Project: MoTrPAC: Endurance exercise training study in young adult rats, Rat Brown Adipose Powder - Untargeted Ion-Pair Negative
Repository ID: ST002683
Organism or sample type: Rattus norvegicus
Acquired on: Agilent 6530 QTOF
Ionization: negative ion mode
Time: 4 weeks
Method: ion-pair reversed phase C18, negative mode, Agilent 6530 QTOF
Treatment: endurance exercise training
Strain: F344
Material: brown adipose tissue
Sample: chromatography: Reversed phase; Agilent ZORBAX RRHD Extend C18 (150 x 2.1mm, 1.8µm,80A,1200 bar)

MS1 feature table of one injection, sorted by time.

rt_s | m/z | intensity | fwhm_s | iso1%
867 | 1013.998 | 2.9e3 | 38 | -
867 | 945.995 | 2.8e3 | 36 | -
867 | 1062.979 | 2.6e3 | 10 | -
867 | 961.994 | 2.5e3 | 36 | -
867 | 648.311 | 2.4e3 | 5 | -
867 | 929.991 | 2.4e3 | 24 | 69
867 | 556.265 | 2.3e3 | 16 | -
868 | 503.362 | 9.7e3 | 5 | 28
868 | 787.219 | 9.3e3 | 7 | 33
868 | 872.193 | 8.5e3 | 7 | 38
868 | 976.942 | 8.2e3 | 10 | -
868 | 702.245 | 7.5e3 | 7 | 37
868 | 617.271 | 7.4e3 | 7 | 51
868 | 1042.142 | 5.8e3 | 7 | 52
868 | 957.168 | 5.8e3 | 7 | 43
868 | 595.290 | 5.5e3 | 7 | 48
868 | 520.268 | 4.6e3 | 5 | -
868 | 365.221 | 4.6e3 | 5 | -
868 | 1127.117 | 4.6e3 | 5 | 51
868 | 494.275 | 4.5e3 | 16 | 38
868 | 379.143 | 4.5e3 | 6 | 28
868 | 494.308 | 3.8e3 | 21 | -
868 | 1066.005 | 3.7e3 | 34 | -
868 | 1180.015 | 3.4e3 | 40 | -
868 | 1048.001 | 3.4e3 | 34 | -
868 | 1102.004 | 3.2e3 | 38 | -
868 | 1198.009 | 3.1e3 | 30 | -
868 | 1158.010 | 3.0e3 | 41 | -
868 | 1009.997 | 2.8e3 | 39 | -
868 | 975.996 | 2.8e3 | 25 | -
868 | 971.999 | 2.7e3 | 21 | -
868 | 937.992 | 2.4e3 | 19 | -
868 | 963.994 | 2.3e3 | 39 | -
868 | 897.987 | 2.2e3 | 30 | -
869 | 1061.995 | 3.8e3 | 30 | -
869 | 1154.008 | 3.3e3 | 38 | -
869 | 980.984 | 3.2e3 | 38 | -
869 | 1112.007 | 3.0e3 | 39 | -
869 | 989.998 | 2.7e3 | 38 | -
869 | 1055.996 | 2.5e3 | 12 | -
869 | 1044.999 | 2.3e3 | 18 | -
869 | 927.993 | 2.2e3 | 38 | -
870 | 794.924 | 5.1e3 | 5 | -
870 | 472.321 | 4.2e3 | 5 | 29
870 | 494.314 | 3.5e3 | 14 | -
870 | 1138.007 | 3.3e3 | 40 | -
870 | 1036.002 | 3.0e3 | 38 | -
870 | 951.999 | 2.9e3 | 41 | -
870 | 512.285 | 2.3e3 | 15 | -
871 | 243.187 | 2.4e3 | 4 | -
872 | 280.147 | 4.0e3 | 34 | -
872 | 1110.008 | 3.3e3 | 37 | -
872 | 1120.003 | 2.7e3 | 14 | -
872 | 1051.996 | 2.6e3 | 9 | 73
872 | 975.990 | 2.5e3 | 9 | -
872 | 131.939 | 2.4e3 | 40 | -
872 | 1088.981 | 2.3e3 | 9 | -
872 | 475.220 | 2.3e3 | 4 | -
873 | 388.230 | 8.3e3 | 4 | -
873 | 1044.293 | 7.4e3 | 6 | 53
873 | 496.292 | 4.7e3 | 24 | -
873 | 498.323 | 4.6e3 | 6 | -
873 | 291.186 | 3.4e3 | 4 | -
873 | 501.299 | 2.9e3 | 6 | -
873 | 1066.273 | 2.6e3 | 6 | -
874 | 586.279 | 7.0e3 | 4 | 40
874 | 489.348 | 4.3e3 | 12 | -
874 | 756.223 | 4.0e3 | 4 | -
874 | 295.217 | 3.3e3 | 6 | -
874 | 1151.997 | 2.7e3 | 9 | -
875 | 808.568 | 8.4e3 | 18 | -
875 | 581.311 | 5.4e3 | 4 | -
875 | 611.359 | 3.4e3 | 9 | 54
876 | 592.308 | 3.7e3 | 4 | -
876 | 683.236 | 3.7e3 | 5 | -
876 | 974.255 | 3.3e3 | 8 | 42
876 | 906.984 | 2.6e3 | 8 | 79
876 | 1166.018 | 2.4e3 | 8 | -
876 | 573.354 | 2.3e3 | 5 | -
877 | 1075.942 | 5.3e3 | 6 | -
877 | 494.282 | 4.0e3 | 5 | 46
877 | 527.310 | 3.9e3 | 5 | -
877 | 991.980 | 2.4e3 | 7 | -
878 | 505.330 | 8.5e3 | 5 | 27
878 | 227.195 | 7.9e3 | 5 | -
878 | 745.446 | 7.7e3 | 4 | -
878 | 990.965 | 6.2e3 | 12 | -
878 | 518.254 | 5.9e3 | 5 | 34
878 | 844.923 | 4.7e3 | 4 | -
878 | 543.353 | 3.7e3 | 4 | -
878 | 730.596 | 3.3e3 | 11 | 63
878 | 568.086 | 2.8e3 | 6 | -
878 | 297.234 | 2.7e3 | 7 | -
878 | 578.358 | 2.7e3 | 4 | -
878 | 1116.016 | 2.1e3 | 7 | -
879 | 985.207 | 8.3e3 | 4 | -
879 | 824.534 | 6.9e3 | 7 | 45
879 | 816.261 | 6.1e3 | 4 | -
879 | 1155.155 | 3.8e3 | 5 | -
879 | 374.155 | 3.6e3 | 7 | -
